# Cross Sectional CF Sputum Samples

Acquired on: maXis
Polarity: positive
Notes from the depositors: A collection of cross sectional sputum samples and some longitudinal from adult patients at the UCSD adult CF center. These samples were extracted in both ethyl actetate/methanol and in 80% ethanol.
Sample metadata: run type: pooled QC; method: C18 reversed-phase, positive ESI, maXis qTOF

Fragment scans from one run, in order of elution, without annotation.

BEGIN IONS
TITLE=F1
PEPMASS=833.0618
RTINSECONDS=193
81.0026 14
158.0641 19
168.0311 16
177.0654 18
207.0925 14
271.0314 11
292.8986 22
293.0128 100
293.0533 12
294.0292 13
295.0049 14
308.9849 9
311.0255 19
313.0306 12
314.9915 16
315.9956 9
316.9504 11
317.9067 14
334.9659 11
346.1289 15
350.8121 13
382.9024 10
424.2424 12
429.1001 11
474.9602 14
490.4472 12
492.8539 12
526.7782 12
530.9338 16
627.9307 9
695.6898 9
706.9927 11
760.9363 14
796.0211 15
804.9750 11
807.9896 9
END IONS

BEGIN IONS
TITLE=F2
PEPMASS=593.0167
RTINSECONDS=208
307.0032 100
308.0054 14
308.9997 42
310.0024 7
310.9968 4
325.0143 6
326.0151 3
327.0117 4
END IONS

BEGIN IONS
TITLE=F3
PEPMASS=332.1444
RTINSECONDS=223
78.0442 12
105.0344 51
106.0356 18
110.0715 13
133.0235 8
134.0181 10
137.0614 9
139.1003 9
143.9366 10
146.0983 8
149.0580 100
149.1294 12
150.0615 12
157.0911 12
162.0479 10
174.8953 10
196.0832 11
200.8976 8
203.0872 8
213.0250 10
215.0156 10
232.1292 9
237.9778 9
241.0081 10
248.0521 9
270.1782 9
288.9285 12
296.1023 10
296.1434 10
303.1703 12
303.9323 8
313.0521 9
323.2496 9
325.0858 10
325.1288 9
330.1917 10
END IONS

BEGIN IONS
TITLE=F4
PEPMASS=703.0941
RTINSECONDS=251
133.0854 2
136.0625 2
207.1871 2
302.0221 2
333.0627 34
334.0645 10
335.0578 5
355.0459 100
356.0479 19
356.0939 2
357.0408 5
513.0800 4
681.0762 2
END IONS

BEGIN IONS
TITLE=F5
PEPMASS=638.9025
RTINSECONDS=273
89.0623 24
101.0668 15
102.0650 13
111.0733 14
113.0578 12
124.0779 12
133.0846 100
133.1105 15
134.0935 14
144.0746 15
146.0928 18
155.0978 27
166.0912 14
168.1036 43
177.1118 47
188.1008 13
190.1177 12
191.7892 13
199.1242 25
210.1145 12
212.1407 16
221.1339 37
222.1455 16
231.1154 12
232.1264 13
265.1595 16
276.1543 15
289.1613 13
301.8353 16
309.1877 32
311.2079 14
381.6897 13
437.8746 13
512.8730 12
524.9911 15
578.8460 13
END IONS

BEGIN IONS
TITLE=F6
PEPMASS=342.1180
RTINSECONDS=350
132.9845 11
154.0241 11
155.9495 10
184.1125 11
184.8199 9
186.9312 10
191.1100 12
195.9718 12
241.1024 12
241.1204 11
242.1172 10
252.0537 11
258.0828 10
258.8658 12
268.0961 100
269.1051 10
281.9861 11
286.1080 24
294.1021 14
295.1111 9
311.8678 10
314.0910 34
315.1134 14
316.0806 21
319.1488 10
328.1043 41
332.0908 9
333.0298 11
333.1046 12
334.0973 31
335.0976 11
336.1060 19
342.1223 39
END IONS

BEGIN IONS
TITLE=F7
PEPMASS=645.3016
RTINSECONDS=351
268.0965 37
269.0989 5
286.1073 4
314.1391 10
336.1218 100
337.1235 4
END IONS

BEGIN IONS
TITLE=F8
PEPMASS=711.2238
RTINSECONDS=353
147.1166 13
191.9880 9
197.0924 17
232.9055 10
287.0262 13
301.0077 10
314.1438 9
325.7531 10
336.1184 44
337.1237 10
338.1286 13
344.0727 13
347.9814 15
350.0128 9
374.8896 11
376.0721 10
385.0380 11
397.2136 14
398.0927 76
399.0850 13
412.7389 13
415.0575 10
416.1023 100
417.1010 24
418.1045 14
424.0592 12
432.9394 10
439.1036 11
455.0377 11
484.1730 11
502.9062 9
514.8300 12
597.0237 11
625.8218 9
652.9999 9
711.2241 9
END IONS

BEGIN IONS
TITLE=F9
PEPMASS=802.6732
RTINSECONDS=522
60.0075 8
86.0950 10
135.0011 8
140.0659 8
177.0682 7
184.0736 100
185.0713 9
216.9160 10
227.0508 7
263.0663 9
270.9846 8
288.9453 13
292.0965 8
293.0997 11
300.8142 11
338.9072 7
354.8827 10
377.9360 7
381.8183 9
394.7565 10
402.0454 10
402.8191 7
428.7383 9
429.8875 12
460.7756 8
462.6808 8
492.9206 10
498.9280 10
519.2546 10
529.7349 7
538.8652 9
542.8087 8
548.9489 8
605.5437 8
614.6964 7
616.6053 10
END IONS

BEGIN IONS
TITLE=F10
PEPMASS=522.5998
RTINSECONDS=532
68.9881 9
133.0831 9
134.0250 12
135.0063 8
140.0660 7
154.0192 9
158.1368 9
193.0828 8
194.0259 11
198.8571 11
201.0215 7
204.1310 11
227.1257 7
247.0481 7
248.8198 10
270.3113 28
270.8616 11
274.1761 8
279.9036 9
290.9663 6
298.1412 7
308.1926 7
317.2092 11
349.2058 7
377.2060 7
381.3285 10
390.9385 7
391.2333 9
467.2675 7
475.5372 7
477.8332 9
480.4919 7
507.7811 6
516.7256 6
519.3634 8
522.5981 100
END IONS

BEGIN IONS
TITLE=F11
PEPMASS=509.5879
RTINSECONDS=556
135.0050 26
157.1012 25
158.9680 48
162.0506 30
168.0392 23
177.1187 39
184.8850 29
184.9661 36
190.0208 31
190.9261 30
191.0223 26
198.8582 41
216.9250 30
240.2682 41
244.8597 42
254.8390 26
262.9118 22
267.1222 36
276.7697 32
279.1726 35
283.1292 35
283.1794 34
292.0323 35
296.8933 22
308.8353 45
333.2007 31
337.9677 38
350.8687 35
358.7666 23
380.8055 36
381.3294 28
384.1997 30
441.1638 22
443.8150 31
471.1038 26
509.5812 100
END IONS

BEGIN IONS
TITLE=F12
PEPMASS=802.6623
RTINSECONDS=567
135.0024 12
140.0681 11
167.0430 11
176.0722 13
177.1024 9
184.0720 100
186.0867 13
190.0067 13
195.0031 13
196.8632 10
216.9185 9
233.1083 8
254.8163 9
270.9823 11
288.9450 10
311.8289 9
343.8617 9
345.7665 14
349.1831 11
362.9190 11
385.2711 14
409.1473 14
444.8239 9
460.8476 11
470.8102 11
472.8915 10
476.9986 10
480.7790 9
482.8604 13
501.1723 9
544.0315 12
558.9091 10
601.0022 13
635.9261 13
722.7249 11
800.6617 29
END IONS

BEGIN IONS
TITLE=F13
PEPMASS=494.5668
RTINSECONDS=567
132.9866 11
162.0527 8
162.0806 9
162.9955 8
184.8840 12
184.9115 18
185.8914 15
200.8606 10
200.9423 11
203.9007 10
206.0752 10
209.0883 10
214.2275 13
216.9157 7
226.9546 13
242.8428 12
243.0737 10
252.8683 15
261.1478 9
307.1077 12
310.0795 10
345.1604 8
354.2159 7
356.7759 12
425.0247 10
491.5218 9
494.5623 100
END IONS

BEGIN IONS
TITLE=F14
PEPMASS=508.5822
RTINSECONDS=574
131.0568 9
132.9868 9
133.0854 9
158.0193 7
162.9932 7
164.9252 9
172.0675 9
184.8861 20
216.9248 8
222.0730 9
241.2705 13
243.2849 8
254.2964 8
256.2593 8
270.3024 8
282.3101 9
284.2909 8
295.0190 7
295.0975 7
299.1203 11
321.1550 7
325.8246 7
327.2579 8
343.1400 9
361.1757 7
365.1307 7
371.1687 7
381.3330 7
400.1823 9
405.0966 8
465.3701 8
469.4014 10
481.2679 7
506.4113 9
507.0692 9
508.5805 100
END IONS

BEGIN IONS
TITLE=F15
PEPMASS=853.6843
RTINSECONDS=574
68.9898 10
124.9976 10
140.0707 10
152.0028 9
184.0728 100
185.0775 12
186.0842 9
200.9483 10
212.8335 11
258.1084 14
294.9302 11
314.7780 8
336.1608 8
339.9767 9
347.2471 8
389.9173 8
398.7281 8
414.8412 8
415.0316 8
425.0664 8
469.2291 9
504.3422 8
521.9036 8
564.9369 8
570.6544 11
589.6580 8
613.7358 8
625.8161 8
630.0403 8
640.5675 8
645.6065 10
769.4606 9
782.5489 10
808.9968 8
849.5349 8
851.6808 9
END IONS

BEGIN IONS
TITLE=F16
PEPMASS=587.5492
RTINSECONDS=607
47.9561 7
82.9590 8
90.9745 8
120.9853 10
135.0049 12
147.0200 7
148.9376 15
156.9814 8
158.9640 16
169.0042 8
173.9841 9
178.8981 7
184.8890 11
184.9091 10
190.9754 10
200.9426 8
213.9195 7
216.9251 10
226.9491 9
242.8509 7
251.1267 10
252.8687 7
285.9961 9
291.0442 8
359.2853 7
370.0128 14
378.8098 8
396.8407 7
409.1718 9
415.7769 10
426.9249 12
447.2006 7
520.2743 7
529.3551 8
585.4319 7
587.5523 100
END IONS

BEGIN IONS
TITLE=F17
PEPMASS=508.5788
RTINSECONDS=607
82.9409 9
90.9782 12
102.0907 15
107.9634 11
128.1442 14
133.0877 9
135.0049 10
147.0103 10
167.2051 10
174.0156 12
176.0650 9
184.8885 15
197.0754 10
202.8945 11
211.0420 11
246.8512 9
248.8824 12
253.8812 9
256.2607 26
258.8210 11
268.2993 11
277.0009 12
278.8170 9
280.8955 14
282.3133 9
287.3222 11
289.9938 11
309.0027 9
318.8612 10
346.7841 9
369.1297 11
422.1000 13
435.2167 13
472.2957 9
505.5124 9
508.5813 100
END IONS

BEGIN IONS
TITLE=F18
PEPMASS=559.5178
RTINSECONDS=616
80.9495 15
87.9808 11
104.0084 15
135.0028 31
136.0087 13
152.9596 10
158.9647 10
160.0317 15
162.0474 11
162.9926 15
182.8974 13
184.8853 11
190.0187 11
206.8979 10
210.0519 13
216.9182 16
218.9196 12
224.0049 11
226.9562 14
254.0420 14
255.0125 11
256.8156 10
261.0509 12
275.2064 13
276.0876 12
282.2890 14
284.8063 11
298.0234 15
337.9296 13
382.9677 12
399.2666 11
407.1182 15
421.2087 10
424.7657 12
557.1984 13
559.5175 100
END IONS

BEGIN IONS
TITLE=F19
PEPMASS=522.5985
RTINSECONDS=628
57.9029 5
80.9478 6
88.0780 8
99.1140 6
134.0157 7
134.9956 6
148.0098 5
148.0389 5
176.0644 5
184.8918 6
190.0177 4
216.9265 12
220.9190 5
221.1347 7
221.9158 6
226.9524 5
244.8438 5
254.2887 7
257.0490 5
260.9424 5
270.3143 5
284.8071 9
295.1588 5
296.9134 5
339.9105 5
353.1769 7
353.2014 5
367.3979 6
402.7511 5
431.2155 5
436.4741 5
440.1282 5
461.2620 6
516.2554 6
520.5888 9
522.5976 100
END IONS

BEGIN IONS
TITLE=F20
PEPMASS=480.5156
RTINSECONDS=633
80.9472 23
87.9789 19
90.9782 20
107.9696 12
116.0556 13
118.8520 13
133.1060 15
134.0203 15
134.9979 14
158.0142 12
158.9638 16
163.9157 14
172.1196 19
176.0654 12
177.1052 12
182.8890 14
184.8861 22
185.8875 12
186.9121 12
214.2481 11
216.9204 24
228.2357 11
242.8485 22
254.0459 14
256.2614 32
256.2878 15
258.2698 13
287.1570 14
308.8384 11
323.1387 16
335.1590 11
337.1053 11
425.2342 11
435.1917 12
464.5211 12
480.5148 100
END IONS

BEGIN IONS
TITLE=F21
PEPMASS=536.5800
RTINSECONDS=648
87.9767 8
88.0745 8
110.0724 6
153.0465 8
158.0171 7
158.9606 6
177.0686 8
184.8842 6
186.0601 5
194.9966 6
204.0661 7
211.0367 6
221.8660 6
244.0549 5
244.0907 5
254.2454 6
255.0900 7
265.0891 6
271.3203 5
276.0494 7
281.2898 10
282.2437 7
282.2784 51
283.2827 15
284.2906 11
284.7440 5
284.8816 6
285.2967 6
295.8954 6
299.3036 12
327.3375 6
430.2675 6
443.1957 6
466.2590 5
518.5809 7
536.5814 100
END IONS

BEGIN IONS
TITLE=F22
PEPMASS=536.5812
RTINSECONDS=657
80.9493 3
88.0747 3
104.0082 3
135.0054 3
136.0839 3
141.0989 4
141.1698 4
147.0172 4
162.9955 3
176.0626 4
181.1661 4
196.2176 4
196.8612 6
200.8927 3
216.9228 5
221.9228 3
243.8443 3
256.8271 4
258.9981 3
268.2256 4
271.3176 3
276.1062 3
281.2965 3
281.3393 4
282.0073 3
282.2795 32
283.2853 12
284.2975 8
285.2964 4
299.3028 7
385.0898 3
391.2035 3
435.1730 3
534.5585 3
534.5936 3
536.5794 100
END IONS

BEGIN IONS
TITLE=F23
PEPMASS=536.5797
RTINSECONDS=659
102.0891 4
104.0061 3
105.0732 4
132.9896 3
134.0140 3
147.0157 3
148.0038 3
148.9309 3
152.9607 3
153.1919 3
162.9961 3
184.8870 6
185.8788 3
189.0634 4
206.8907 4
213.1416 3
216.9218 5
229.8007 3
254.2878 4
255.2874 3
266.2755 3
281.2912 4
282.2797 22
282.3327 3
283.2816 6
283.3274 3
284.2934 10
284.9794 3
299.3012 8
305.0503 3
318.8411 4
326.3464 3
437.3610 3
492.5503 5
534.5589 3
536.5795 100
END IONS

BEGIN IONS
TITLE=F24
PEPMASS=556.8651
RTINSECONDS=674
80.9492 50
90.9747 44
110.0663 52
135.0006 100
147.0132 58
151.0147 33
158.9646 73
160.0378 46
162.9962 50
176.0597 42
184.8853 44
189.0277 42
215.2072 44
216.9231 67
217.0835 38
218.9145 44
223.8903 35
226.0520 48
226.0789 40
226.9529 69
228.9305 38
228.9575 44
233.0303 31
251.0046 45
254.8305 38
255.9260 45
261.1489 49
283.3472 44
295.9082 48
305.0779 44
324.8644 38
430.8578 32
441.7911 31
446.2313 52
539.9332 33
544.4742 50
END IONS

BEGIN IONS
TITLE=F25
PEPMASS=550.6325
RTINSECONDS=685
57.9333 13
118.9671 12
133.0420 13
140.0826 10
176.9045 13
180.8885 10
186.9967 12
188.0311 16
196.8662 10
200.8640 10
218.9270 14
220.9667 10
233.1696 14
245.0558 10
269.9466 12
281.0459 9
282.2737 14
295.8975 15
298.3496 30
300.3148 15
313.1932 11
346.9401 11
349.9793 12
352.7891 9
358.9844 11
367.7950 16
376.2264 10
380.1852 10
391.9577 14
436.0804 10
460.4477 13
464.5262 11
466.2588 13
507.0832 13
515.2180 14
550.6307 100
END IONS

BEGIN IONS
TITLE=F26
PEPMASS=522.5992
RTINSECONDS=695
80.9478 3
102.0967 3
104.0098 2
105.0014 5
120.0078 3
130.1231 3
134.9979 3
148.0099 2
158.9603 2
163.0008 3
177.1132 3
190.0162 2
190.9232 2
192.9419 3
198.8711 2
198.9973 3
216.9227 7
226.9519 2
233.9378 2
241.1007 2
254.2815 3
269.9397 2
270.3123 10
271.3197 3
272.3128 2
273.2946 3
275.0622 3
295.0052 3
330.3289 3
400.2537 3
404.1008 3
428.0922 2
470.5476 3
494.9661 2
520.4467 3
522.5983 100
END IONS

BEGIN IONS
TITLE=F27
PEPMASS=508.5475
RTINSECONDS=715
87.9774 4
128.9535 4
133.0856 3
133.9975 4
163.0010 3
176.0647 3
181.0372 4
184.2045 3
185.8946 3
186.9070 4
195.1020 3
213.8820 3
219.9336 3
230.9830 3
242.8450 6
253.9323 3
255.0517 3
256.2661 12
257.3053 4
275.0857 3
284.2943 9
290.8852 4
299.1790 3
340.3510 3
354.3740 5
365.0665 3
370.1931 3
372.1655 4
373.0097 3
417.2705 3
426.0633 4
426.7899 4
473.2688 3
501.3426 3
506.3253 4
508.5472 100
END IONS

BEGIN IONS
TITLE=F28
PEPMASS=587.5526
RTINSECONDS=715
90.9771 33
104.0038 14
134.0229 12
147.0154 12
158.9685 14
162.0481 13
182.8902 17
184.8898 15
187.9904 13
190.0441 12
200.8555 12
200.9457 12
203.8939 15
206.8899 11
213.9198 12
216.9224 15
218.9235 12
226.9496 26
227.9506 12
241.1010 15
268.1108 13
275.0164 14
284.8177 12
303.2225 15
337.1058 12
343.2177 12
352.8114 11
381.1587 12
385.2408 15
386.9713 12
460.3325 13
502.9062 13
566.9995 11
585.5130 15
585.5485 12
587.5515 100
END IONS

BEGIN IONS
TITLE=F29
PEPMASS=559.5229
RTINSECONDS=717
57.9062 13
104.0071 13
129.1231 14
132.9886 9
155.9574 12
158.9644 13
162.9954 11
176.0597 12
189.0058 10
190.0226 13
195.0801 10
196.8611 11
198.8689 9
206.9045 11
208.8938 12
208.9167 12
216.0011 12
216.9283 12
218.9142 9
221.1355 12
226.9507 17
230.9501 9
233.0272 9
249.9223 13
253.9200 11
253.9612 10
254.0562 10
290.9399 14
316.0710 11
325.1655 11
385.3117 10
394.1772 14
490.0133 17
521.1468 10
522.2365 9
559.5221 100
END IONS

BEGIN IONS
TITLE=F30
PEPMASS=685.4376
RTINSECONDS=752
113.9474 3
147.0121 3
176.0595 5
185.1014 3
190.0254 3
196.8625 3
206.8917 6
216.9215 12
218.9173 4
221.1412 3
226.9511 5
233.0268 3
233.9565 3
242.9215 3
290.0045 3
292.1140 3
296.0208 4
298.9714 4
317.8828 3
318.0778 3
326.7839 3
368.0774 3
384.1532 5
417.2545 3
446.2057 3
447.8869 3
496.2841 6
551.3278 5
552.3322 5
553.3318 5
608.3995 5
609.4011 4
610.4171 3
664.4236 3
682.6608 3
685.4380 100
END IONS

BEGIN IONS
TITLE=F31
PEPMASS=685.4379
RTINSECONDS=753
82.9446 3
87.9793 3
88.9796 3
107.9656 3
148.9354 3
158.9679 3
160.0336 3
163.8320 4
169.9930 3
190.0152 3
201.9529 3
206.8927 3
213.9895 4
216.9197 10
226.9484 4
233.0255 3
246.0868 3
266.9695 3
270.9763 3
289.9095 3
303.0598 3
305.9807 3
322.8140 3
359.1500 3
361.9698 3
389.9411 3
441.1262 3
441.2263 3
471.9981 3
496.2733 3
551.3256 4
609.4053 3
636.8101 3
665.4553 4
681.5699 3
685.4367 100
END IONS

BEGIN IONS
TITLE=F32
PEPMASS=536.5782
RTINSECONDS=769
80.9277 14
90.9747 15
104.0079 14
120.9879 22
138.9159 14
147.0059 14
148.0151 16
148.9405 14
148.9817 21
149.0836 17
158.9607 17
162.9987 16
167.1002 14
191.0254 19
196.8703 17
206.8855 18
216.9205 15
254.2876 18
256.0404 14
256.2695 18
280.8697 19
281.2934 27
282.2758 91
282.3208 15
283.2829 45
289.1624 15
298.9560 15
299.1176 18
310.3154 16
371.1734 15
376.9714 15
441.4693 21
495.5293 17
500.4001 15
534.5740 14
536.5812 100
END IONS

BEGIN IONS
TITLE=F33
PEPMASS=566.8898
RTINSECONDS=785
90.9758 21
104.0117 10
107.9674 13
114.1255 12
138.9059 9
158.9616 48
185.8887 8
208.8958 14
218.9141 12
224.0202 11
226.2364 11
226.9499 100
227.2092 14
227.9512 11
237.1410 9
248.8821 9
281.2885 12
284.8136 9
299.2952 11
309.2994 11
312.1378 8
319.1697 8
320.9230 10
338.1130 16
351.2030 13
357.0688 8
359.1002 12
362.8507 8
362.9226 8
376.0981 9
421.8422 8
436.7935 11
437.2216 11
464.9663 10
466.2188 12
564.6147 10
END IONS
